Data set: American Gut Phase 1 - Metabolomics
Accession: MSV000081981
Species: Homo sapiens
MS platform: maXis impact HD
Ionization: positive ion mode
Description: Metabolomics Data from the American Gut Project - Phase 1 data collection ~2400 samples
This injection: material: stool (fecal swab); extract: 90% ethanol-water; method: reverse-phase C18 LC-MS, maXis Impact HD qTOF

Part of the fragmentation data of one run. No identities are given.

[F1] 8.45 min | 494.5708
# STRONG (above 20% of base peak)
98.9838,494.5680
# WEAK (below 20%)
87.0453,89.0576,98.1073,98.9646,197.1277,199.1748,252.2738,267.1664,306.1329,373.3722,418.3375,439.2596,454.3556,475.2856,492.4411,492.5435

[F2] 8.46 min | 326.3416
# STRONG (above 20% of base peak)
284.2929,326.3452
# WEAK (below 20%)
83.0868,97.0994,151.1503,171.1059,173.1373,177.0885,197.1929,225.1271,225.1864,243.1613,253.8264,265.2863,283.1521,285.2999,286.3104,324.2455

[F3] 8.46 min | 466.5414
# STRONG (above 20% of base peak)
126.0210,127.1132,138.1336,147.1174,149.1306,155.0140,165.1257,194.1083,223.1051,227.0559,242.2109,242.2520,256.2750,270.2850,341.2830,395.2470,411.3397,464.2993

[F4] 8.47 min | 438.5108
# STRONG (above 20% of base peak)
98.9834
# WEAK (below 20%)
116.9928,132.0429,140.0108,177.1657,181.1286,186.2226,203.1230,214.2390,240.2670,268.1750,269.0939,317.2354,326.1714,349.1887,421.3463,436.3604

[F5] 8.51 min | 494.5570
# STRONG (above 20% of base peak)
98.9827,145.0990,191.1419,208.1430,240.1369,339.3128,377.3300,432.3411,439.4444,451.4469,456.3139,492.2558,492.4174
# WEAK (below 20%)
85.1003,155.0071,227.1967,340.3297,373.2714

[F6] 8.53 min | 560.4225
# STRONG (above 20% of base peak)
557.4404,558.4463
# WEAK (below 20%)
86.0595,101.0644,115.1111,117.0913,173.1501,175.1314,178.1415,233.1743,311.2953,339.3295,557.3668

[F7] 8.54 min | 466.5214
# STRONG (above 20% of base peak)
86.0966,120.0910,121.0996,126.0215,137.1403,142.0663,158.1564,227.1788,227.2022,242.2481,267.1440,271.2409,321.2464,323.2742,341.2822,346.1894,422.3121,464.2850

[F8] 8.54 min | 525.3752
# STRONG (above 20% of base peak)
525.3763
# WEAK (below 20%)
87.0452,118.0935,131.0726,171.0060,183.1731,199.1129,213.0763,240.1265,284.8098,424.7421,432.4406,440.2946,445.7260,496.8097,516.8398,523.4750,523.5986

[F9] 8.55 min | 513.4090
# STRONG (above 20% of base peak)
511.3589,513.4135
# WEAK (below 20%)
116.1540,117.0877,122.0644,137.1061,142.0255,175.1502,223.1142,228.1089,256.2632,283.2619,347.0718,508.8073,510.8430,511.2958,511.4915,511.5651

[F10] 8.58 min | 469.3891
# STRONG (above 20% of base peak)
466.5305,467.5366,469.3875
# WEAK (below 20%)
85.0965,97.1012,107.1021,121.1077,208.0625,256.2644,319.1735,433.3520,464.1733,465.3800,466.3014,466.4029,467.2938,467.3365,467.4986

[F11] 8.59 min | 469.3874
# STRONG (above 20% of base peak)
466.5336,467.5398,469.3872
# WEAK (below 20%)
87.0432,111.1129,126.0203,214.2179,304.1476,333.0923,370.2133,404.7325,465.4631,466.2941,466.4532,467.2426,467.2838,467.3284,467.4115

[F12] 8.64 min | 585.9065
# STRONG (above 20% of base peak)
123.1149,175.1347,227.2007,233.1695,583.4182,585.9068
# WEAK (below 20%)
103.0372,110.1080,117.0880,135.1034,205.1950,235.1651,244.1580,248.1528,255.2303,279.1838,388.9715,461.0817

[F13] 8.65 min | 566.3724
# STRONG (above 20% of base peak)
227.2026,265.2531,282.2797,283.2694,566.3801
# WEAK (below 20%)
117.0895,143.1057,199.1616,222.1373,228.1984,247.2379,266.2498,281.2899,310.3066,311.3091,327.3304,563.3817,564.3606

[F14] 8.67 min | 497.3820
# STRONG (above 20% of base peak)
160.0761,494.5624,495.5724
# WEAK (below 20%)
87.0432,98.9867,99.0789,124.0847,133.0871,173.0294,177.1034,179.1743,199.1720,229.0450,311.2923,402.7541,443.2083,457.3418,494.4724

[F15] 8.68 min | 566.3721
# STRONG (above 20% of base peak)
227.1999,283.2632,566.3748
# WEAK (below 20%)
89.0622,117.0945,127.1101,137.1337,175.1366,177.1647,191.1484,199.1717,255.2340,265.2481,266.2558,282.2632,310.3101,311.3144,478.8164

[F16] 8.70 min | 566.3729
# STRONG (above 20% of base peak)
227.2034,282.2785,283.2622,310.3148,566.3710
# WEAK (below 20%)
113.0643,117.0900,123.1189,147.1186,171.1294,229.1489,265.2512,284.2644,284.2935,296.0775,311.3153,550.5593,564.3831

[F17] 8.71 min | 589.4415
# STRONG (above 20% of base peak)
87.0451,101.0958,115.0757,115.1107,117.0904,173.1547,175.1326,231.1962,233.1765,310.3067,587.4062
# WEAK (below 20%)
99.0816,157.1258,199.1662,227.2004,311.3081,339.3235,586.4125

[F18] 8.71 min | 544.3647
# STRONG (above 20% of base peak)
89.0577,183.1701,227.2025,228.2054,544.3591
# WEAK (below 20%)
81.0289,87.0441,100.0881,186.1262,229.2000,235.7661,299.2816,301.1750,345.2192,496.4779,541.3550,541.4061,542.3804

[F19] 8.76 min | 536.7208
# STRONG (above 20% of base peak)
117.0886,282.2764,299.3025
# WEAK (below 20%)
79.0649,87.0457,89.0636,115.0780,175.1500,204.1633,225.0457,233.1776,234.1812,283.2804,310.3118,339.3376,371.1316,444.2776,534.3688

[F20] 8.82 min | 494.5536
# STRONG (above 20% of base peak)
89.0620,95.0825,98.9838,435.3537,492.5393
# WEAK (below 20%)
155.0097,169.1772,184.0687,185.1310,267.1753,270.9999,393.3237,436.8642,437.2215,449.3180,472.9799,479.4031,492.4531

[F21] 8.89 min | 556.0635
# STRONG (above 20% of base peak)
117.0921,175.1342,186.1269,227.1994,233.1790,553.4030
# WEAK (below 20%)
81.0293,215.1425,221.1350,234.1816,249.1833,273.1871,291.2159,309.2237,341.2518,426.8014,552.5255,554.4213

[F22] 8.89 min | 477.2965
# STRONG (above 20% of base peak)
98.9836,116.9947,267.1747
# WEAK (below 20%)
123.0814,123.1137,135.1116,165.1623,172.0177,253.0054,254.0450,338.2215,357.2220,365.1699,390.3291,403.1786,435.3214,435.3647,436.3600

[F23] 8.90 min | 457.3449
# STRONG (above 20% of base peak)
457.3474
# WEAK (below 20%)
84.0886,111.1139,125.1301,127.1113,171.0164,177.1631,188.0386,189.0417,220.2147,253.1914,321.2715,347.1774,381.8868,420.7193,425.0061,454.4478,455.3037

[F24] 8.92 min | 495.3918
# STRONG (above 20% of base peak)
98.9838,435.3562
# WEAK (below 20%)
89.0594,111.1180,121.1026,137.0950,187.1141,203.1432,229.0448,233.1945,242.2872,267.1645,268.1815,270.3172,457.3323,477.3781,492.5565,493.5562

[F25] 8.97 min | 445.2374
# STRONG (above 20% of base peak)
139.0752,443.3275,445.2372
# WEAK (below 20%)
111.0723,112.1207,124.0508,139.1124,144.0580,165.0654,177.0928,195.1807,204.1813,207.0446,254.2032,283.2109,359.0245,430.0605,443.2730

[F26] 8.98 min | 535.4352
# STRONG (above 20% of base peak)
198.9109,282.2791
# WEAK (below 20%)
119.0889,121.1024,157.0984,163.1456,169.1090,178.0807,199.9068,205.1023,250.9910,283.2829,299.3084,355.0716,356.0807,385.2794,533.3618,533.4628

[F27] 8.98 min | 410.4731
# STRONG (above 20% of base peak)
410.4762
# WEAK (below 20%)
115.0770,159.1962,176.1507,184.8898,199.1744,208.0869,353.1589,408.3718

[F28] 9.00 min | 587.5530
# STRONG (above 20% of base peak)
117.0919,587.5519
# WEAK (below 20%)
123.1157,165.1709,173.1548,183.0826,195.1157,233.1773,271.1481,286.0652,289.1835,322.7033,334.2433,352.2493,567.4374,582.6248,584.5837,585.4681

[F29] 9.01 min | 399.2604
# STRONG (above 20% of base peak)
101.0952,199.0730,299.1609
# WEAK (below 20%)
143.0127,171.1179,265.0154,269.1405,300.1653,311.1792,387.0115,396.7088

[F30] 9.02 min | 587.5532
# STRONG (above 20% of base peak)
587.5480
# WEAK (below 20%)
87.0449,95.0458,117.0926,175.1303,209.1567,233.1891,235.1702,244.1559,247.1791,352.2509,558.0026,567.5704,584.4607,584.5562,584.5857,585.4474,585.5809

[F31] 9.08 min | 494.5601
# STRONG (above 20% of base peak)
98.9837,116.9934,435.3638
# WEAK (below 20%)
85.0995,100.9901,109.0039,133.0868,155.0110,254.1379,267.1672,436.2678,436.3604,453.7655,477.4182,492.3457,492.4334,492.5585,492.8335

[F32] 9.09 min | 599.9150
# STRONG (above 20% of base peak)
87.0423,89.0610,90.0616,103.0754,116.0742,203.1158,208.1600,225.1591,249.1315,255.2379,258.2393,301.0663,330.8713,369.3077,379.2193,539.2452,597.4252,597.5129

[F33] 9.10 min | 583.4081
# STRONG (above 20% of base peak)
186.1258,244.1654,247.8290,312.2867,338.3074,580.3837,580.5562,580.8864,581.3930
# WEAK (below 20%)
233.1718,255.2372,268.1808,284.2934,297.3006,425.2936,564.5541,579.9403,580.5121

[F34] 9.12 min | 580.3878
# STRONG (above 20% of base peak)
81.0328,117.0887,244.1668,580.3873
# WEAK (below 20%)
88.8996,89.0573,175.0970,200.1154,227.2027,233.1723,280.2672,282.2001,282.2871,324.2867,338.3063,399.2488,577.4037,578.4128

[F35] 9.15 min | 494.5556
# STRONG (above 20% of base peak)
98.9838
# WEAK (below 20%)
81.0781,83.0870,116.9935,171.1188,197.1146,227.2005,232.1387,242.2843,267.1048,267.1703,284.1717,328.8008,392.3366,400.2316,435.3576,492.4398,492.5558

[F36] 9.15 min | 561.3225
# STRONG (above 20% of base peak)
281.2955,282.2781,310.3101,559.3795,561.3245
# WEAK (below 20%)
124.0899,125.0866,175.1294,193.1938,233.1702,283.2834,299.3020,309.3246,311.3127,327.3377,558.3761,558.8760,559.5200

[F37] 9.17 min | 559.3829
# STRONG (above 20% of base peak)
124.0866,559.3786
# WEAK (below 20%)
87.0483,109.1365,123.0952,125.0910,139.0841,165.0927,175.1339,180.8276,205.0912,229.0028,346.1616,457.3044,515.3107,516.3225,556.3751,557.3719

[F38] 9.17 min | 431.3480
# STRONG (above 20% of base peak)
98.9844,429.2836
# WEAK (below 20%)
109.0999,116.9949,151.0754,164.0809,165.0914,165.1680,166.0665,167.0701,179.0745,190.1017,201.1215,207.1062,267.1786,413.3340,429.3227,429.3773

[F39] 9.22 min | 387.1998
# STRONG (above 20% of base peak)
385.2542,387.1967
# WEAK (below 20%)
109.0643,165.1572,171.0026,178.1322,228.9752,271.1179,297.2526,341.1760,342.2052,349.2499,385.2142,385.3068

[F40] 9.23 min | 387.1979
# STRONG (above 20% of base peak)
385.2572,387.1982
# WEAK (below 20%)
137.0990,161.1326,167.8060,226.2189,304.2976,310.2596,313.3452,338.3611,339.3541,340.3357,341.1955,371.3246,385.3425

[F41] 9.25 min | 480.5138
# STRONG (above 20% of base peak)
480.5182
# WEAK (below 20%)
98.9818,116.9944,200.7796,226.2123,228.2297,242.2886,243.2606,253.1239,256.2595,268.1785,358.2368,427.3056,434.4828,436.3647,437.3741,465.3719,478.4904

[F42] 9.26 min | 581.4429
# STRONG (above 20% of base peak)
581.4377
# WEAK (below 20%)
83.0839,87.0419,111.1180,200.1313,233.1801,263.2318,267.2133,282.2793,284.2686,307.2641,380.3270,408.7333,494.5786,545.4883,561.4501,563.5500,579.2373

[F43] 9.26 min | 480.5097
# STRONG (above 20% of base peak)
480.5150
# WEAK (below 20%)
85.1023,87.0424,88.0482,98.9853,137.1039,152.1048,170.0805,188.1410,227.2112,228.2743,243.2208,257.2706,282.2795,327.3146,465.3795,466.3781,478.4080

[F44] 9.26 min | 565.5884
# STRONG (above 20% of base peak)
281.2969,282.2789,299.3079,310.3104,311.3127,327.3355
# WEAK (below 20%)
283.2825,284.2564,284.2867,300.3047,309.3259,312.3186,328.3163,328.3443,563.3704

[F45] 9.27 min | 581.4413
# STRONG (above 20% of base peak)
581.4431
# WEAK (below 20%)
87.0413,115.0752,117.0926,125.1328,167.1525,175.1515,238.2635,282.2748,296.2592,299.1488,312.2903,341.3061,366.0275,578.5218,579.2635,579.3488,579.5511

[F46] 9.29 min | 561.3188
# STRONG (above 20% of base peak)
282.2809,310.3102,559.3728,561.3256
# WEAK (below 20%)
87.0444,124.0883,125.0897,149.1339,281.2984,299.3082,309.3241,310.2618,311.3306,327.3345,470.4792,542.4035,559.4239,559.4935

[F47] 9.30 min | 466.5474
# STRONG (above 20% of base peak)
108.0150,127.0273,177.1162,195.1233,215.1693,218.1897,224.0687,227.2032,239.1465,278.0999,286.0203,308.1643,371.2103,407.2734,464.2866,464.4265,464.4784,464.5173

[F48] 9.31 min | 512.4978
# STRONG (above 20% of base peak)
88.0490,89.0597,127.1517,133.0865,182.1105,203.1277,257.2676,281.2264,286.2601,435.3855,463.3668,479.4869,495.3922,509.5362,509.5730,510.4149,510.5750,512.4968

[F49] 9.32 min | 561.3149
# STRONG (above 20% of base peak)
124.0867,282.2786,310.3105,559.3810,561.3210
# WEAK (below 20%)
124.0370,140.1491,233.1740,281.2982,283.2736,299.3050,309.3283,311.3142,327.3396,479.2977,515.3177,516.3281,559.5190

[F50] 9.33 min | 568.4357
# STRONG (above 20% of base peak)
282.2787,299.3083,310.3105,311.3132,565.5686,566.5704
# WEAK (below 20%)
120.0880,121.1003,125.0685,281.2924,283.2836,284.2914,309.3261,327.3369,328.3426,566.3359,566.4957,568.4319

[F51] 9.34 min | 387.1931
# STRONG (above 20% of base peak)
111.1216,129.0990,283.0259,283.1532,311.2709,339.3459,341.1955,362.1413,385.2269,385.2634

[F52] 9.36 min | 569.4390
# STRONG (above 20% of base peak)
282.2788,283.2847,310.3129,311.3137,312.3208,566.5679
# WEAK (below 20%)
170.1596,175.1293,187.1108,281.2910,284.2932,300.3091,309.3266,327.3302,328.3469,537.4265,567.3765,567.5805

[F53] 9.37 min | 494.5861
# STRONG (above 20% of base peak)
98.9834,267.1753,282.2833,435.3628
# WEAK (below 20%)
111.1117,115.0746,116.9957,157.1186,159.1240,207.0967,268.2970,270.3085,301.2546,375.2112,436.2767,453.3379,457.3767,469.3102

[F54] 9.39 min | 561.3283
# STRONG (above 20% of base peak)
124.0904,281.2950,282.2778,310.3085,559.3862,561.3251
# WEAK (below 20%)
76.0041,175.1338,187.1724,282.2407,283.2870,284.2997,309.3249,311.3077,327.3394,541.2745,553.6821,559.5178

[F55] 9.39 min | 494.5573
# STRONG (above 20% of base peak)
98.9828,99.0803,110.1007,116.9934,182.9753,267.1850,268.1761,420.2981,435.3669,453.3398,492.5127,492.5656
# WEAK (below 20%)
97.0960,164.0874,363.1740,457.3571,477.4496,478.7992

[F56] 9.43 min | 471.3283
# STRONG (above 20% of base peak)
471.3298
# WEAK (below 20%)
89.0610,98.9842,104.9913,177.1198,200.1451,203.0891,272.2559,387.4460,397.2321,457.3954,468.3607,468.4710,468.5462,469.4755,469.5556

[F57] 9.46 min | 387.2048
# STRONG (above 20% of base peak)
341.1944,385.2543,385.3488
# WEAK (below 20%)
109.0600,110.0674,126.9331,185.1333,257.2238,289.2943,298.0898,367.2918,371.2380,383.8752,384.9228,385.2946

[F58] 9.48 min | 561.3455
# STRONG (above 20% of base peak)
310.3097,559.3821
# WEAK (below 20%)
98.9866,124.0895,188.9084,264.2706,282.2805,298.3269,309.3216,311.3155,324.2736,424.3266,515.3117,527.4692,544.4933,558.4315,559.4297,559.4850

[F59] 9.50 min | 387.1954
# STRONG (above 20% of base peak)
387.1993
# WEAK (below 20%)
96.0507,97.0657,109.0614,160.1222,164.1118,191.1071,283.1451,299.0630,324.3282,340.3377,367.3393,368.2970,368.3224,369.1981,371.2211,385.2851,385.3475

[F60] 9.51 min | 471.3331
# STRONG (above 20% of base peak)
471.3287
# WEAK (below 20%)
117.0914,176.0863,206.0865,229.1490,235.2396,262.7989,356.3257,417.3312,419.2436,451.2105,469.3201,469.5396

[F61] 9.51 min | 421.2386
# STRONG (above 20% of base peak)
82.0658,85.0957,98.9862,146.9802,221.0529,227.1033,273.2511,276.1707,321.1364,353.1890

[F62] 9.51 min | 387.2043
# STRONG (above 20% of base peak)
97.0626,109.0635,228.1816,341.1939,342.1984,367.3407,385.1183,385.2576,385.3447
# WEAK (below 20%)
191.1431,215.1756,225.0373,255.2173,256.2140,273.1354,283.1701,371.2227

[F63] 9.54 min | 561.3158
# STRONG (above 20% of base peak)
124.0883,264.2685,282.2826,299.3094,310.3120,516.3283,544.5061,559.3809,559.5327
# WEAK (below 20%)
117.0871,163.1585,255.2395,265.2733,266.2179,327.3402,515.3206,531.3688,545.5262

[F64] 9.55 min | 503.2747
# STRONG (above 20% of base peak)
457.2724,501.3539,503.2815
# WEAK (below 20%)
149.1376,189.1460,231.1172,247.2052,248.2445,278.0931,348.2746,369.2530,466.7211,488.2804,488.4465,500.3547,500.9709,501.2996

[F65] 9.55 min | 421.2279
# STRONG (above 20% of base peak)
421.2328
# WEAK (below 20%)
87.0455,173.0838,183.1482,203.0523,221.0558,223.1227,255.2240,402.9066,406.7715,418.3996,419.2044

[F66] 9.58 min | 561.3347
# STRONG (above 20% of base peak)
124.0881,515.3257,558.5276,559.3836,559.5174
# WEAK (below 20%)
101.0570,117.0876,124.0720,125.0688,252.2854,262.2598,281.2910,282.2792,294.2777,306.2470,310.3152,545.5497,559.1497

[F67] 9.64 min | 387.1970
# STRONG (above 20% of base peak)
387.1996
# WEAK (below 20%)
196.1405,198.1851,225.0390,297.2892,322.3154,341.1586,341.1993,342.2070,385.2487,385.3438

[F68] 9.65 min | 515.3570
# STRONG (above 20% of base peak)
512.5073,515.3515
# WEAK (below 20%)
124.0773,135.1144,225.1810,274.2512,279.1729,290.8201,299.1478,341.3112,381.1397,398.4209,449.9663,469.3340,495.4428,512.4732,513.2458,513.3335

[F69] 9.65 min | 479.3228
# STRONG (above 20% of base peak)
98.9852,228.2326,256.2609,284.2960
# WEAK (below 20%)
116.9991,130.1240,142.1314,186.1831,227.1958,267.1680,297.1973,355.2740,424.9401,431.3377,436.3838,460.4962,476.2833,479.3158

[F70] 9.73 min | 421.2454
# STRONG (above 20% of base peak)
87.0434,120.9627,146.9817,195.1220,221.0510,223.1190,239.1465,321.1409,328.9259,419.0486,419.1030,419.1939,419.2777

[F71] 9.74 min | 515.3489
# STRONG (above 20% of base peak)
98.9887,124.0918,169.0484,177.1163,186.1212,276.1082,278.2241,279.1729,299.1562,448.2881,457.3138,457.3526,473.0179,489.3498,512.4954,513.2951,513.4197,513.5178

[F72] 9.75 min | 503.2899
# STRONG (above 20% of base peak)
98.9817,221.9739,314.1278,362.2857,399.2235,437.1864,442.1301,457.2951,458.2754,459.2995,466.3372,483.4981,500.3195,501.3068,501.3406,501.3879,501.4426,501.4950

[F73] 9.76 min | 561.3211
# STRONG (above 20% of base peak)
559.3804,561.3270
# WEAK (below 20%)
124.0871,174.1194,282.2838,310.3056,324.3025,377.9168,458.8366,469.3349,503.3002,514.5822,515.3000,515.3374,546.5242,559.2142,559.4780,559.5087

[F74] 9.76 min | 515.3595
# STRONG (above 20% of base peak)
515.3556
# WEAK (below 20%)
187.1091,207.1749,247.1827,255.2514,283.2563,329.2946,332.2146,480.2281,485.1860,512.4960,513.2372,513.5124
